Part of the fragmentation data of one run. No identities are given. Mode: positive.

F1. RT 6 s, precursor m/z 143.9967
strong (>30%): 84.9598 122.0192
medium (5-30%): 97.0075 102.9703 120.0236 120.9809
weak (<5%): 102.9483 121.9660

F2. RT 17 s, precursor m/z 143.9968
strong (>30%): 84.9597 122.0191
medium (5-30%): 97.0075 102.9701 120.0236 120.9807
weak (<5%): 71.9521 121.9662

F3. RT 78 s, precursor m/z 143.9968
strong (>30%): 84.9598 120.0235
medium (5-30%): 97.0075 102.9702 120.9809 122.0192
weak (<5%): 121.9660

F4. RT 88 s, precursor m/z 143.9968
strong (>30%): 84.9597 120.0235 122.0191
medium (5-30%): 97.0076 102.9702 120.9807
weak (<5%): 121.9661

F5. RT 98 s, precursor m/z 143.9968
strong (>30%): 84.9598 120.0235
medium (5-30%): 97.0077 102.9702 122.0192
weak (<5%): 78.9972 120.9808 121.9662

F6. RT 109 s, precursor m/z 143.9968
strong (>30%): 84.9598 120.0236 122.0191
medium (5-30%): 97.0078 102.9704 120.9808
weak (<5%): 102.0132 121.9661

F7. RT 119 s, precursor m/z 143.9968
strong (>30%): 84.9598 120.0236 122.0192
medium (5-30%): 97.0077 102.9702 120.9808
weak (<5%): 78.9973 102.0130 121.9665

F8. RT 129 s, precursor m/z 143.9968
strong (>30%): 84.9598 120.0236 122.0192
medium (5-30%): 97.0076 102.9703 121.9660
weak (<5%): 56.9653 78.9971 102.0131 120.9804

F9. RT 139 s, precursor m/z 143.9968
strong (>30%): 84.9598 120.0235 122.0192
medium (5-30%): 60.9582 97.0077 102.9702 121.9667
weak (<5%): 78.9976 102.0133 120.9810

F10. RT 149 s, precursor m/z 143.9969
strong (>30%): 84.9598 120.0235 122.0192
medium (5-30%): 60.9580 97.0077 102.9701 121.9663
weak (<5%): 78.9973 102.0131 120.9808

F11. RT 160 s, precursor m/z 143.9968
strong (>30%): 84.9598 120.0235 122.0192
medium (5-30%): 78.9971 97.0076 102.0130 102.9702 121.9662
weak (<5%): 60.9581 79.0179 120.9807

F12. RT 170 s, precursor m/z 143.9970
strong (>30%): 84.9598 120.0237 122.0193
medium (5-30%): 78.9972 97.0076 102.0128 102.9704 121.9663
weak (<5%): 60.9580 60.9869 79.0181 120.9808 121.0264

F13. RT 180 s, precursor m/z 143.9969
strong (>30%): 84.9598 120.0236 122.0193
medium (5-30%): 60.9581 97.0077 102.0129 102.9704 121.9660
weak (<5%): 62.9296 78.9973 103.9555 120.9808

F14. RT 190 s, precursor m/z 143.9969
strong (>30%): 84.9598 120.0236 122.0193
medium (5-30%): 60.9581 97.0074 102.0130 102.9703 121.9660
weak (<5%): 120.9803

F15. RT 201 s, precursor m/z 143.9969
strong (>30%): 84.9598 120.0236 122.0193
medium (5-30%): 60.9581 79.0181 88.0232 97.0078 102.9702 121.9662
weak (<5%): 56.9653 60.9870 70.0130 78.9974 85.9628 102.0130 120.9811

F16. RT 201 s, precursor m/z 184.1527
strong (>30%): 60.9580 72.0811 84.9598
medium (5-30%): 99.9909 101.9844 102.9702 120.9651 140.8671 162.0080
weak (<5%): 73.0843

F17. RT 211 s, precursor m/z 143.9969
strong (>30%): 84.9598 120.0235 122.0192
medium (5-30%): 60.9582 79.0180 97.0076 102.9702 120.9811 121.9661
weak (<5%): 62.9294 70.0129 78.9974 88.0233 102.0130 120.8575

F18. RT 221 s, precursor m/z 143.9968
strong (>30%): 84.9598 120.0236 121.9661 122.0192
medium (5-30%): 60.9581 97.0077 102.9702
weak (<5%): 62.9294 78.9971 79.0180 102.0131 103.9553 120.9650 121.0268

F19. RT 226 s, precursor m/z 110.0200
strong (>30%): 87.0042
medium (5-30%): 69.0452 72.9373 85.9757

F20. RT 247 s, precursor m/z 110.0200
strong (>30%): 87.0040
medium (5-30%): 58.9567 67.0546 72.0593 77.9991 86.0069 96.0094

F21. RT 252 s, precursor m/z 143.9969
strong (>30%): 84.9598 120.0236 121.9662 122.0192
medium (5-30%): 60.9581 62.9295 97.0076 102.9702
weak (<5%): 56.9653 78.9972 79.0180 102.0131 103.9557 120.9649 120.9808

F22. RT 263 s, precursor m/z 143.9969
strong (>30%): 84.9598 120.0236 121.9661 122.0192
medium (5-30%): 60.9581 62.9295 79.0180 88.0231 97.0075 102.9704 103.9558
weak (<5%): 70.0131 78.9972 102.0130 120.9649 120.9809 131.1273

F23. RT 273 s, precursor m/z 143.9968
strong (>30%): 84.9598 121.9661 122.0192
medium (5-30%): 60.9581 62.9294 79.0180 88.0231 97.0074 102.9701 103.9554 120.0236
weak (<5%): 56.9654 70.0128 102.0131 104.0088 120.9804

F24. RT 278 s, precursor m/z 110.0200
strong (>30%): 87.0041
medium (5-30%): 77.9989 96.0094
weak (<5%): 67.0544 69.0452 72.9373 81.0699

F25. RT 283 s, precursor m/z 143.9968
strong (>30%): 84.9597 121.9661 122.0191
medium (5-30%): 60.9581 62.9295 79.0180 88.0232 97.0076 102.9702 103.9558 120.0234 120.9647
weak (<5%): 56.9652 70.0128 78.9975

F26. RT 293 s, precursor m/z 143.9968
strong (>30%): 84.9597 121.9661 122.0192
medium (5-30%): 60.9581 62.9294 79.0182 88.0235 97.0077 102.9705 103.9555 120.0234 120.9654
weak (<5%): 104.0087

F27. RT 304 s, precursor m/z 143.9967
strong (>30%): 84.9598 121.9661 122.0192
medium (5-30%): 60.9580 62.9294 79.0180 97.0076 102.9701 103.9554 120.0235 120.9649
weak (<5%): 88.0232

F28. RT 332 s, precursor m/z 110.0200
strong (>30%): 87.0041
medium (5-30%): 77.9989 96.0093
weak (<5%): 67.0547 72.9376 86.0064 90.9480

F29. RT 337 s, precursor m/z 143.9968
strong (>30%): 79.0180 84.9597 121.9661 122.0191
medium (5-30%): 60.9581 62.9294 70.0129 88.0231 103.9556 120.0237 120.9650
weak (<5%): 56.9653 97.0079 102.9701

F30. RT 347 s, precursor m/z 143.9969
strong (>30%): 84.9598 121.9662 122.0192
medium (5-30%): 60.9581 62.9294 79.0182 103.9555 120.0237 120.9650
weak (<5%): 56.9651 88.0234 97.0074 102.9544 102.9702

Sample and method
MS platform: Q Exactive
Study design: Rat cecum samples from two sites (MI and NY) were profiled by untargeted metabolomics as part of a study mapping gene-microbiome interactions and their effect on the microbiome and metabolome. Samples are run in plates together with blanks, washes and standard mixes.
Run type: blank
Method: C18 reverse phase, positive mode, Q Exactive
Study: CMI - SEED - Cecum Metabolomics
Accession: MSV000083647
